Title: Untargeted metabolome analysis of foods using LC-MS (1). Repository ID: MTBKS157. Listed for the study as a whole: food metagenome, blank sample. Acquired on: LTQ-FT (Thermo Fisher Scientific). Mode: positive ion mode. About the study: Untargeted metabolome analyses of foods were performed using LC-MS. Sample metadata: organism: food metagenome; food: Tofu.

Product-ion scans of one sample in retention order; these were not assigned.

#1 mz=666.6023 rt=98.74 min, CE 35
  312.8531 (156)
  329.0250 (375)
  472.7820 (528)
  503.0815 (275)
  527.5054 (158)
  554.3899 (381)
  564.9492 (179)
  568.4109 (268)
  607.2378 (202)
  609.7670 (529)
  610.3963 (665)
  617.4235 (422)
  648.2709 (1000)
  649.1187 (156)

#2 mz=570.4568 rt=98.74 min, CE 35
  176.9557 (30)
  315.0450 (42)
  331.1875 (35)
  371.2070 (121)
  510.1536 (24)
  514.4352 (21)
  520.5549 (52)
  535.3505 (35)
  553.2960 (1000)

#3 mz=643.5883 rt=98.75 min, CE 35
  286.8537 (108)
  293.3682 (69)
  301.3024 (80)
  337.3570 (183)
  397.0724 (56)
  415.7191 (51)
  433.1799 (125)
  501.0586 (107)
  567.7799 (149)
  594.3383 (126)
  597.3869 (84)
  607.5854 (211)
  625.5014 (1000)
  626.6039 (66)

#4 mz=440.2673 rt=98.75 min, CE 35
  141.0791 (101)
  147.1793 (93)
  173.1052 (163)
  225.2070 (191)
  325.0563 (124)
  327.3615 (176)
  337.3853 (100)
  339.2352 (152)
  383.7104 (164)
  389.4766 (112)
  391.3526 (105)
  409.1385 (171)
  422.0390 (1000)
  423.0008 (813)

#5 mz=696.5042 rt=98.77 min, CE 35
  420.1464 (396)
  507.4189 (528)
  562.2881 (402)
  563.2911 (367)
  594.0981 (414)
  624.6970 (257)
  627.7786 (1000)
  637.6308 (264)
  645.7227 (353)
  652.7864 (498)
  656.3839 (409)
  680.7944 (557)
  681.5002 (409)
  691.6104 (522)

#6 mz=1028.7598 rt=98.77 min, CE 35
  435.3141 (206)
  577.3339 (181)
  683.2834 (713)
  684.5421 (383)
  699.4164 (560)
  702.6020 (221)
  704.0118 (143)
  716.7369 (351)
  717.5325 (159)
  719.0259 (1000)
  734.4904 (164)
  828.9698 (331)
  928.7886 (259)
  929.7496 (336)

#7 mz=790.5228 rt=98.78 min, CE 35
  353.2737 (53)
  614.5840 (278)
  615.4636 (295)
  632.4141 (208)
  633.4363 (356)
  654.5142 (254)
  655.4626 (259)
  672.6183 (76)
  673.3880 (144)
  754.2462 (103)
  755.4479 (631)
  772.6337 (494)
  773.4369 (1000)
  774.5426 (136)

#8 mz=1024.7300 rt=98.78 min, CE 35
  329.3782 (144)
  484.3860 (659)
  594.1918 (173)
  672.7722 (183)
  700.1587 (311)
  701.6328 (157)
  714.2757 (1000)
  731.5753 (556)
  782.7908 (202)
  870.4597 (418)
  941.6013 (284)
  997.9033 (301)
  1006.6182 (898)
  1020.8944 (171)

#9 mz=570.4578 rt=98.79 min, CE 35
  330.7101 (23)
  371.2604 (82)
  435.2432 (42)
  465.3763 (25)
  503.4717 (27)
  539.3100 (35)
  552.4698 (80)
  553.3649 (1000)

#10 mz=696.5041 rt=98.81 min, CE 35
  219.0098 (678)
  336.8929 (704)
  349.3976 (457)
  373.2763 (590)
  401.9753 (582)
  414.1935 (1000)
  418.4107 (724)
  483.3675 (849)
  505.3375 (974)
  512.2089 (926)
  529.8721 (666)
  568.2625 (521)
  636.6416 (853)
  645.2264 (569)

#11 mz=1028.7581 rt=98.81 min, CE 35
  459.9020 (427)
  594.8689 (351)
  684.7736 (406)
  699.6876 (708)
  701.5306 (438)
  717.5864 (1000)
  718.7045 (488)
  720.6319 (480)
  899.0568 (422)
  914.4204 (889)
  915.7211 (678)
  940.7108 (403)
  994.2168 (363)
  1010.6536 (640)

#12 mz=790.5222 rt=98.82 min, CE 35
  492.6727 (88)
  615.1266 (118)
  632.4011 (221)
  633.4495 (352)
  654.6112 (122)
  655.6537 (375)
  656.5596 (144)
  672.2009 (108)
  673.1139 (84)
  675.5500 (101)
  737.4820 (79)
  755.3456 (756)
  772.3210 (164)
  773.3050 (1000)

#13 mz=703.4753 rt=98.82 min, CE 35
  335.3251 (799)
  353.2711 (887)
  367.2653 (438)
  373.4493 (513)
  379.1616 (498)
  391.1746 (775)
  428.9682 (498)
  545.4553 (937)
  589.5882 (713)
  603.5565 (939)
  604.5116 (682)
  605.5593 (408)
  684.5744 (805)
  685.4622 (1000)

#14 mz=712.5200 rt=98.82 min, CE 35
  389.4397 (110)
  505.2863 (442)
  507.2507 (116)
  512.3665 (119)
  527.0104 (174)
  537.2687 (136)
  543.4512 (123)
  545.5336 (589)
  577.2793 (161)
  627.4611 (489)
  644.8616 (111)
  645.5420 (187)
  659.7758 (107)
  677.4255 (1000)

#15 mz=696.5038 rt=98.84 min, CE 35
  390.9762 (336)
  392.9557 (754)
  405.2497 (356)
  427.0061 (707)
  529.3951 (403)
  563.5640 (335)
  565.1808 (341)
  598.8290 (476)
  600.7544 (1000)
  623.6559 (338)
  627.6236 (533)
  645.6785 (453)
  655.2269 (854)
  680.3087 (415)

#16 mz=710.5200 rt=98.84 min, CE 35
  269.2925 (183)
  351.0570 (163)
  449.4261 (180)
  463.5374 (188)
  491.2678 (229)
  543.4041 (1000)
  545.4117 (296)
  625.5983 (549)
  643.5442 (834)
  661.4180 (335)
  664.4223 (499)
  665.4046 (254)
  679.0726 (217)
  692.2685 (194)

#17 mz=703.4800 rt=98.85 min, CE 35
  335.2946 (888)
  352.2163 (544)
  353.1500 (264)
  380.9711 (260)
  391.4134 (816)
  407.4943 (271)
  545.3554 (589)
  577.7116 (264)
  602.4211 (310)
  604.5157 (619)
  620.7932 (349)
  667.5250 (440)
  685.4953 (1000)
  686.5306 (414)

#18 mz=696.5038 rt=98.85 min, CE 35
  273.0695 (281)
  282.9262 (229)
  446.9238 (246)
  544.2482 (483)
  593.3260 (213)
  602.4547 (204)
  609.5474 (273)
  644.4565 (966)
  653.7291 (337)
  662.4739 (390)
  665.3801 (1000)
  666.4824 (965)
  679.2996 (217)
  680.5647 (375)

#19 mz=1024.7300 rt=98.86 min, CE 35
  315.2603 (498)
  514.4864 (434)
  594.4055 (561)
  616.5866 (1000)
  680.7018 (566)
  687.0010 (498)
  696.6973 (865)
  701.4362 (452)
  712.6113 (888)
  716.3774 (407)
  866.5824 (517)
  892.1938 (502)
  980.7234 (495)
  1006.9590 (422)

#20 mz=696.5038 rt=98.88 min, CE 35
  425.4644 (71)
  449.4685 (94)
  462.2855 (71)
  543.7283 (81)
  561.4887 (63)
  609.3917 (122)
  629.6165 (204)
  643.6066 (117)
  647.4198 (84)
  652.8052 (66)
  653.6932 (99)
  661.3253 (242)
  664.3326 (646)
  665.3696 (1000)

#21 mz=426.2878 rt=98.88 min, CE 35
  155.0556 (66)
  162.0332 (412)
  206.9367 (93)
  237.0775 (136)
  258.1633 (393)
  351.3261 (89)
  356.0276 (333)
  357.2621 (285)
  377.2140 (307)
  381.1715 (354)
  395.4685 (214)
  407.7707 (1000)
  408.4351 (608)
  417.4363 (701)

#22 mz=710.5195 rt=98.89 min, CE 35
  449.4857 (295)
  463.1647 (583)
  531.5468 (253)
  542.9269 (339)
  543.6346 (538)
  545.4408 (320)
  561.4479 (288)
  625.5327 (928)
  642.4556 (206)
  643.4151 (1000)
  648.3767 (317)
  661.4991 (363)
  665.4743 (320)
  692.5760 (502)

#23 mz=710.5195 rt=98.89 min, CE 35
  381.2899 (159)
  383.1740 (128)
  453.3228 (130)
  463.2679 (101)
  505.3083 (495)
  523.2908 (105)
  544.9819 (242)
  545.6280 (442)
  553.4875 (164)
  627.5217 (456)
  644.5059 (128)
  645.4014 (442)
  659.4399 (222)
  677.3889 (1000)

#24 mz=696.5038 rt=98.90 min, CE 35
  351.9773 (210)
  363.3685 (371)
  411.2800 (182)
  422.3905 (802)
  505.2581 (427)
  626.1146 (191)
  637.4445 (197)
  644.2756 (1000)
  647.4375 (177)
  653.0555 (434)
  665.9184 (270)
  666.5573 (513)
  669.2951 (702)
  679.0773 (533)

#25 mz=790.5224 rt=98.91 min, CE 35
  491.4754 (86)
  531.6906 (49)
  613.4899 (149)
  614.3566 (261)
  632.0922 (701)
  632.8108 (62)
  649.7119 (37)
  654.4974 (382)
  671.5364 (29)
  672.4827 (239)
  736.3947 (212)
  754.3672 (859)
  772.3137 (1000)
  773.5078 (113)

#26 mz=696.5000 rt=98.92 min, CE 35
  399.2604 (74)
  430.8232 (179)
  449.5004 (130)
  454.1448 (71)
  601.3825 (78)
  625.4229 (293)
  639.8016 (69)
  643.2894 (188)
  646.5735 (115)
  660.6369 (121)
  661.5052 (138)
  665.4829 (1000)
  678.4930 (208)
  679.5859 (141)

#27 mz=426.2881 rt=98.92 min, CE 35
  161.8331 (53)
  176.8972 (46)
  203.0860 (78)
  207.2147 (178)
  243.3051 (53)
  278.1571 (47)
  357.1813 (148)
  377.1170 (54)
  379.8574 (89)
  390.9232 (53)
  395.3619 (64)
  398.4395 (104)
  408.1052 (1000)
  409.4480 (112)

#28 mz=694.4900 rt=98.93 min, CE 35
  607.6827 (33)
  641.3085 (27)
  662.7778 (40)
  663.4326 (1000)

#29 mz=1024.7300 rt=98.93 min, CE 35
  311.2585 (147)
  497.6953 (85)
  572.9547 (257)
  659.4877 (79)
  667.7416 (151)
  680.6804 (275)
  681.5457 (82)
  715.4034 (197)
  718.0870 (108)
  868.4631 (222)
  887.5797 (439)
  977.8054 (76)
  997.0714 (184)
  1007.3865 (1000)

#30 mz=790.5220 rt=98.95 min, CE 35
  518.9009 (32)
  613.4290 (228)
  614.4498 (229)
  631.3913 (181)
  632.4672 (515)
  654.4587 (233)
  672.4561 (241)
  736.3433 (123)
  741.3822 (51)
  754.3450 (1000)
  754.9887 (29)
  772.4752 (828)
  773.3983 (75)

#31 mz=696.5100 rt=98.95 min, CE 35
  272.2327 (137)
  309.7061 (96)
  445.4257 (62)
  529.2348 (205)
  543.6365 (249)
  555.4841 (79)
  595.6805 (116)
  608.4666 (80)
  625.6447 (215)
  643.4304 (221)
  661.4028 (535)
  665.3837 (1000)
  668.6085 (153)
  687.0704 (271)

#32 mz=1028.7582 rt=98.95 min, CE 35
  585.4948 (253)
  629.6046 (217)
  685.6758 (964)
  699.7389 (890)
  713.5323 (203)
  717.5798 (1000)
  719.7799 (357)
  735.7834 (347)
  899.7328 (214)
  917.4990 (163)
  929.8348 (293)
  943.3199 (226)
  993.9349 (167)
  1011.5823 (455)

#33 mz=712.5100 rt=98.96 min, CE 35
  423.4958 (155)
  463.4399 (106)
  505.2670 (808)
  527.7181 (155)
  535.2900 (195)
  545.4402 (417)
  553.4003 (218)
  577.5252 (106)
  627.5052 (361)
  645.0172 (217)
  645.7135 (247)
  659.3281 (119)
  663.3833 (192)
  677.2880 (1000)

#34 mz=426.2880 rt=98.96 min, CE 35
  176.9932 (90)
  188.0370 (92)
  223.1919 (251)
  281.3063 (178)
  306.3462 (82)
  339.4106 (148)
  359.0894 (94)
  364.3492 (84)
  370.1614 (77)
  382.4211 (79)
  391.2400 (324)
  398.4547 (87)
  408.0562 (1000)
  408.7686 (89)

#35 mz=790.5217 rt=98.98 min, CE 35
  491.4526 (48)
  531.3351 (29)
  613.7349 (85)
  614.5624 (169)
  631.6003 (157)
  632.3754 (472)
  640.4391 (26)
  654.5179 (394)
  672.2988 (233)
  736.1480 (94)
  736.7991 (86)
  754.4495 (851)
  772.4021 (1000)

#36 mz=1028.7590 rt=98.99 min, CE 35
  685.7104 (756)
  699.5049 (1000)
  701.6652 (827)
  702.6572 (168)
  703.5358 (966)
  717.5978 (811)
  719.8578 (234)
  720.8639 (212)
  721.6660 (156)
  735.6414 (287)
  929.7487 (376)
  941.8090 (223)
  985.7605 (157)
  1000.6998 (177)

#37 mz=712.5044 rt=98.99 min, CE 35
  351.0169 (240)
  383.3463 (145)
  471.2430 (130)
  505.3855 (670)
  541.4225 (135)
  545.3808 (356)
  547.4561 (134)
  553.4734 (259)
  577.4823 (185)
  627.3637 (543)
  645.4212 (383)
  677.3131 (1000)
  693.3572 (159)
  694.3005 (262)

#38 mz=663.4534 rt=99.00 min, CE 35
  495.4271 (57)
  551.3035 (534)
  607.3546 (1000)
  645.2040 (27)

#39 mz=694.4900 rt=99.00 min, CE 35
  525.5677 (28)
  607.3687 (42)
  640.5027 (24)
  663.3655 (1000)
  681.8642 (44)

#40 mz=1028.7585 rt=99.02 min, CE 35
  583.8842 (103)
  685.6300 (213)
  699.5033 (1000)
  700.5815 (264)
  701.6523 (613)
  702.8948 (149)
  703.6976 (520)
  717.5662 (835)
  734.6062 (181)
  735.6006 (348)
  871.9690 (109)
  901.6201 (216)
  941.8346 (128)
  943.5831 (188)

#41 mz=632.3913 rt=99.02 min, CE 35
  491.3632 (328)
  596.8911 (20)
  614.4481 (1000)

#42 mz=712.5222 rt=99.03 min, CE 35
  351.3087 (199)
  423.2302 (153)
  505.3516 (646)
  527.5408 (99)
  541.4525 (96)
  545.4680 (590)
  553.5402 (179)
  559.1893 (89)
  627.5392 (147)
  644.4826 (116)
  645.4992 (335)
  659.4946 (140)
  677.4001 (1000)
  695.7198 (123)

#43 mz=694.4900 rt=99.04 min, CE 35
  607.4227 (155)
  641.5551 (24)
  663.3845 (1000)
  676.1942 (21)

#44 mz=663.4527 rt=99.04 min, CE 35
  367.2134 (22)
  487.2296 (45)
  551.3226 (497)
  607.3760 (1000)
  646.2573 (34)

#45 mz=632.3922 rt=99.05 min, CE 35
  408.4395 (27)
  491.4065 (237)
  613.7565 (79)
  614.4630 (1000)

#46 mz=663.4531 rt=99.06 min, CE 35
  495.3680 (66)
  551.3599 (588)
  607.4090 (1000)
  645.5775 (29)

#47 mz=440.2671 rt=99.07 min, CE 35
  131.1014 (60)
  176.8464 (84)
  191.2096 (62)
  241.1455 (63)
  255.2891 (66)
  281.0432 (180)
  355.1795 (62)
  365.2158 (115)
  369.1340 (78)
  398.8452 (59)
  405.2686 (81)
  421.3958 (283)
  422.1488 (1000)
  423.2577 (99)

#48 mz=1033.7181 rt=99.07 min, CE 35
  409.4289 (20)
  545.3938 (22)
  703.1088 (44)
  703.7203 (1000)
  704.5745 (78)
  705.6293 (72)
  721.5236 (588)
  723.0248 (23)
  865.6771 (21)
  893.8582 (22)
  919.7910 (72)
  933.4751 (110)

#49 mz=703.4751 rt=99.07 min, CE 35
  265.1505 (229)
  336.2767 (362)
  353.2387 (304)
  391.3585 (451)
  503.3607 (360)
  563.4597 (535)
  589.6630 (318)
  590.4310 (337)
  603.4315 (417)
  604.6259 (343)
  614.4099 (253)
  668.1611 (215)
  685.3848 (1000)
  686.2108 (231)

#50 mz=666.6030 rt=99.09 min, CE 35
  389.3566 (267)
  499.5646 (360)
  549.4251 (355)
  553.6675 (431)
  554.4586 (542)
  592.6229 (250)
  595.4310 (282)
  599.2228 (288)
  610.5454 (1000)
  624.3836 (739)
  631.5519 (246)
  635.3659 (270)
  648.1776 (499)
  649.1151 (672)

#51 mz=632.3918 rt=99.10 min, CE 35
  491.4004 (287)
  581.0610 (21)
  613.8145 (108)
  614.4420 (1000)

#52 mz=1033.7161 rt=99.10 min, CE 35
  603.5306 (72)
  665.4280 (28)
  703.0209 (172)
  703.6664 (954)
  704.6701 (71)
  721.6344 (1000)
  735.5905 (22)
  737.6432 (25)
  919.8026 (98)
  933.6658 (77)
  1015.6770 (46)

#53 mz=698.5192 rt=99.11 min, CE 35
  387.3908 (132)
  435.4714 (148)
  527.3875 (409)
  535.9343 (174)
  545.5740 (170)
  607.5453 (133)
  613.5921 (414)
  631.7382 (258)
  646.3383 (262)
  650.4643 (126)
  664.2579 (288)
  671.4094 (332)
  680.9847 (296)
  681.6030 (1000)

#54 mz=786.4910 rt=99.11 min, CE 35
  337.4023 (28)
  545.2382 (70)
  627.6331 (145)
  644.8268 (33)
  645.6539 (93)
  668.5213 (1000)
  686.1979 (81)
  700.8284 (22)
  725.6548 (51)
  750.5992 (69)
  768.4335 (336)

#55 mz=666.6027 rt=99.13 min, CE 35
  384.1422 (163)
  483.4128 (110)
  539.6524 (252)
  591.6524 (137)
  594.4174 (129)
  605.0417 (258)
  610.2458 (234)
  617.4883 (280)
  621.1044 (257)
  631.2982 (235)
  634.7087 (96)
  648.4252 (1000)
  649.5165 (575)
  651.0660 (100)

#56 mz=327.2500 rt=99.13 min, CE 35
  109.0270 (32)
  126.9347 (190)
  213.0514 (47)
  227.0512 (57)
  249.2184 (119)
  250.9728 (25)
  281.2251 (45)
  309.3079 (1000)

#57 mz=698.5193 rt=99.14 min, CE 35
  205.1473 (386)
  317.2439 (269)
  349.2959 (245)
  373.3606 (434)
  459.3738 (252)
  527.7527 (785)
  545.5396 (246)
  571.4618 (341)
  586.2312 (261)
  587.5610 (469)
  613.5851 (265)
  671.4425 (324)
  680.8254 (564)
  681.5840 (1000)

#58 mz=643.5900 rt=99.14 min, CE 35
  193.1639 (53)
  297.2113 (45)
  409.6617 (52)
  438.3453 (64)
  468.5488 (55)
  489.2956 (54)
  545.1799 (87)
  547.2817 (51)
  555.3689 (50)
  575.6442 (69)
  607.4101 (107)
  612.3420 (58)
  625.3695 (1000)
  626.3423 (94)

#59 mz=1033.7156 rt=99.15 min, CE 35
  603.5894 (58)
  687.3649 (28)
  701.5858 (31)
  703.6444 (1000)
  704.7579 (53)
  721.6487 (840)
  933.7352 (78)

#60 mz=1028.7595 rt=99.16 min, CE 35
  685.6045 (281)
  697.4908 (636)
  698.8963 (464)
  699.8068 (1000)
  701.6363 (667)
  703.5944 (316)
  716.5975 (511)
  717.3994 (636)
  718.6965 (384)
  719.8126 (520)
  734.6049 (371)
  874.9901 (329)
  942.8047 (250)
  1011.4275 (259)

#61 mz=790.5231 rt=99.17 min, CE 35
  403.1026 (64)
  614.6293 (148)
  615.4586 (228)
  632.3931 (296)
  633.4534 (240)
  654.4376 (153)
  655.4263 (198)
  673.3129 (159)
  736.5642 (53)
  737.3946 (177)
  754.2593 (50)
  755.4331 (767)
  772.5325 (161)
  773.4699 (1000)

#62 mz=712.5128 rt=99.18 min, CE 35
  351.3328 (270)
  423.4582 (238)
  505.4823 (789)
  545.4666 (796)
  553.3857 (356)
  563.3563 (329)
  577.5266 (346)
  627.3243 (391)
  641.3565 (271)
  645.1968 (824)
  659.3963 (249)
  662.6965 (180)
  676.7534 (405)
  677.4858 (1000)

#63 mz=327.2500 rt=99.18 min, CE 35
  109.1215 (42)
  126.9253 (197)
  145.0321 (28)
  151.0990 (22)
  155.1150 (28)
  213.1003 (55)
  227.1093 (80)
  249.2352 (96)
  250.9583 (27)
  281.0872 (25)
  291.3127 (34)
  309.2440 (1000)

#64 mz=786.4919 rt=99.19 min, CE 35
  336.2209 (38)
  521.6376 (31)
  545.4570 (104)
  570.9792 (28)
  609.5330 (119)
  615.1909 (46)
  627.2281 (73)
  628.5182 (34)
  645.4934 (66)
  668.5087 (1000)
  726.8732 (30)
  750.5329 (145)
  767.7737 (207)
  768.4924 (371)

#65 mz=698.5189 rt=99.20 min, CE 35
  349.2997 (258)
  405.3295 (527)
  499.8776 (280)
  505.3566 (300)
  514.2219 (254)
  545.4247 (485)
  571.6636 (751)
  585.4764 (266)
  587.4037 (310)
  613.5511 (266)
  627.5851 (346)
  645.3864 (853)
  663.2548 (654)
  680.5511 (1000)

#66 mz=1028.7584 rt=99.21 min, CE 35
  597.5563 (398)
  683.7319 (296)
  684.8525 (337)
  686.5751 (390)
  688.9330 (389)
  700.4866 (875)
  701.6046 (983)
  716.4794 (592)
  718.5093 (414)
  734.9977 (803)
  798.6688 (297)
  898.5299 (404)
  902.3871 (287)
  1010.8654 (1000)

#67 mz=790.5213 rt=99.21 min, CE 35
  435.8945 (73)
  492.4829 (142)
  615.4708 (163)
  632.5339 (286)
  633.4578 (161)
  650.5358 (121)
  654.5480 (123)
  655.6204 (278)
  672.5106 (138)
  703.1050 (75)
  737.5408 (193)
  754.5939 (407)
  755.3051 (598)
  773.4542 (1000)

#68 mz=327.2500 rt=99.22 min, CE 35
  144.9856 (24)
  213.0002 (25)
  249.1131 (107)
  309.3102 (1000)

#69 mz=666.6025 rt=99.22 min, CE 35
  239.1540 (181)
  322.2172 (358)
  362.2295 (240)
  395.4802 (202)
  407.4756 (427)
  408.3857 (177)
  554.4668 (221)
  599.6496 (724)
  609.4312 (241)
  610.3998 (626)
  623.4615 (168)
  631.6803 (194)
  648.5282 (1000)
  649.4724 (169)

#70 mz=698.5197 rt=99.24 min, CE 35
  349.2855 (286)
  423.3853 (303)
  445.4382 (302)
  451.3286 (333)
  463.3137 (280)
  505.2214 (394)
  545.5534 (293)
  571.3310 (347)
  585.5539 (710)
  645.7842 (393)
  663.2047 (1000)
  679.9044 (635)
  680.6155 (434)
  681.4504 (564)

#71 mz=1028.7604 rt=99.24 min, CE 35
  684.6096 (503)
  685.3469 (435)
  698.9401 (300)
  699.5839 (273)
  700.4390 (627)
  702.3724 (1000)
  703.7538 (416)
  704.9214 (272)
  715.2955 (294)
  716.7234 (295)
  717.4951 (254)
  719.4674 (253)
  874.7738 (591)
  907.5784 (246)

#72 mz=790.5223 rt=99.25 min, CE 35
  532.7139 (62)
  614.3605 (221)
  615.5278 (207)
  631.6323 (102)
  632.5212 (275)
  633.4036 (396)
  654.6356 (200)
  655.4764 (586)
  673.2905 (303)
  737.0226 (89)
  754.5240 (246)
  755.3988 (858)
  772.7210 (560)
  773.4146 (1000)

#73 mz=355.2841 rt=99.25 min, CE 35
  157.0529 (40)
  161.0060 (51)
  207.0932 (41)
  245.2635 (163)
  247.2305 (79)
  263.2105 (427)
  265.1097 (82)
  267.1588 (59)
  281.0455 (97)
  313.3209 (165)
  314.0118 (427)
  319.3893 (53)
  332.2462 (43)
  337.3423 (1000)

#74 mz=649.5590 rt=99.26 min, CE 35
  245.2818 (449)
  369.0981 (453)
  436.4080 (337)
  499.3005 (171)
  545.8066 (1000)
  575.6518 (870)
  613.3482 (892)
  630.6677 (459)
  631.9126 (959)

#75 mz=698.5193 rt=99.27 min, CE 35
  349.2015 (365)
  405.4445 (287)
  505.2623 (655)
  529.3058 (294)
  545.5426 (724)
  563.4302 (654)
  610.4131 (297)
  612.5386 (272)
  613.5912 (444)
  634.8002 (265)
  645.3536 (1000)
  662.9868 (473)
  680.5647 (794)
  681.3853 (255)

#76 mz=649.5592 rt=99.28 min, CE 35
  245.1712 (58)
  263.2068 (63)
  351.2185 (207)
  369.3187 (391)
  478.4615 (85)
  544.5368 (50)
  545.6371 (81)
  557.6310 (94)
  575.5827 (1000)
  592.9524 (169)
  595.6281 (54)
  613.4843 (74)
  615.6354 (51)
  631.4531 (368)

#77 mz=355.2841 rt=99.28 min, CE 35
  147.0692 (52)
  176.9911 (50)
  220.9247 (55)
  225.0347 (81)
  245.3075 (235)
  246.9474 (56)
  263.2655 (1000)
  265.2230 (120)
  267.0113 (114)
  273.1864 (56)
  281.3338 (253)
  314.1877 (280)
  319.2909 (106)
  336.8170 (180)

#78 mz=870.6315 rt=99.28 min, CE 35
  465.4603 (405)
  501.1794 (542)
  560.5876 (487)
  569.3748 (791)
  589.4480 (1000)
  631.2233 (473)
  703.3163 (762)
  735.5819 (395)
  740.4722 (595)
  773.2109 (443)
  784.5968 (662)
  785.3780 (473)
  802.1693 (393)
  811.5944 (791)

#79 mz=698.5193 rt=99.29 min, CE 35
  348.7369 (188)
  350.2133 (178)
  389.3536 (152)
  405.3404 (210)
  453.8080 (164)
  527.5679 (350)
  571.4713 (389)
  572.6033 (260)
  579.6706 (240)
  585.6983 (488)
  613.4993 (167)
  646.4962 (174)
  668.3638 (156)
  681.2739 (1000)

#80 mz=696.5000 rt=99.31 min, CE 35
  255.1313 (71)
  408.6962 (85)
  529.0650 (75)
  545.4112 (93)
  546.6030 (71)
  609.3903 (163)
  622.2070 (78)
  625.5180 (100)
  643.5477 (312)
  661.3174 (216)
  664.4455 (409)
  665.4762 (1000)
  677.6346 (112)
  678.6537 (134)

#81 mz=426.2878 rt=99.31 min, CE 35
  170.8936 (122)
  173.1744 (157)
  186.8092 (158)
  195.1627 (139)
  217.2568 (342)
  251.2578 (147)
  276.7150 (117)
  339.3845 (269)
  357.3723 (130)
  363.1752 (197)
  372.0525 (130)
  390.1884 (184)
  391.2652 (140)
  408.3781 (1000)

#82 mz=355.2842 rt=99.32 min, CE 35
  151.0305 (27)
  156.9160 (46)
  167.0822 (52)
  173.0138 (30)
  178.9558 (36)
  181.1799 (29)
  263.2573 (540)
  265.1585 (104)
  281.1838 (81)
  314.3175 (35)
  319.3773 (37)
  331.3621 (38)
  332.0911 (32)
  337.3048 (1000)

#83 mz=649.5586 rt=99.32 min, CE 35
  259.0857 (109)
  341.3752 (87)
  368.2709 (73)
  395.3730 (161)
  407.4302 (120)
  544.7192 (78)
  558.5400 (115)
  575.4835 (1000)
  582.3163 (81)
  586.3938 (97)
  593.1590 (50)
  611.1976 (147)
  613.6303 (172)
  631.8676 (59)

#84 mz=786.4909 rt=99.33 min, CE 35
  545.3256 (27)
  613.5023 (37)
  627.4738 (75)
  628.5309 (31)
  645.5836 (56)
  654.0566 (34)
  668.4593 (1000)
  739.6733 (21)
  750.4698 (207)
  768.5032 (347)

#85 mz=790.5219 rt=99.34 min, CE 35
  491.5063 (33)
  573.6500 (22)
  613.6985 (86)
  614.4363 (143)
  631.4677 (152)
  632.2874 (361)
  654.5437 (328)
  672.4357 (175)
  706.5694 (28)
  736.4196 (115)
  754.3550 (665)
  772.4296 (1000)
  773.5354 (46)

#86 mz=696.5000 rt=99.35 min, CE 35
  282.9494 (82)
  489.2857 (77)
  543.3364 (68)
  593.4155 (143)
  608.4128 (78)
  643.3732 (276)
  646.4193 (76)
  659.7152 (72)
  661.4044 (88)
  663.4523 (76)
  664.5873 (630)
  665.4484 (1000)
  678.4378 (64)
  679.1829 (93)

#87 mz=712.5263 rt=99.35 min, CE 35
  423.3506 (461)
  463.3681 (513)
  471.3953 (248)
  505.3767 (544)
  527.3277 (397)
  545.5648 (761)
  559.4691 (272)
  577.3970 (753)
  627.4557 (586)
  645.5700 (824)
  659.5414 (296)
  663.3931 (384)
  677.4919 (1000)
  694.0395 (602)

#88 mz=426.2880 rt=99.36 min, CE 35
  138.9985 (94)
  202.9077 (75)
  263.9584 (77)
  283.2641 (102)
  314.2352 (102)
  315.2942 (120)
  327.2468 (136)
  366.4481 (105)
  373.1113 (91)
  376.9566 (233)
  385.1917 (208)
  395.2983 (223)
  408.2409 (1000)
  409.4731 (83)

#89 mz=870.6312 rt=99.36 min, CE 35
  479.0311 (276)
  513.6805 (305)
  541.3229 (1000)
  547.4309 (239)
  683.6315 (357)
  689.0516 (381)
  698.5281 (300)
  728.7871 (327)
  736.8251 (305)
  758.4647 (307)
  827.9238 (522)
  828.9784 (267)
  832.1879 (202)
  834.7221 (613)

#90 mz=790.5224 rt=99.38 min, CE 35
  491.3491 (69)
  613.7953 (137)
  614.5200 (245)
  631.6157 (229)
  632.3962 (658)
  649.3802 (40)
  654.5037 (433)
  672.3174 (273)
  716.2367 (34)
  736.4634 (194)
  754.3650 (951)
  771.8339 (82)
  772.4380 (1000)
  773.3972 (125)

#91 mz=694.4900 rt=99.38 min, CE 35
  607.4012 (47)
  627.5799 (23)
  663.4089 (1000)
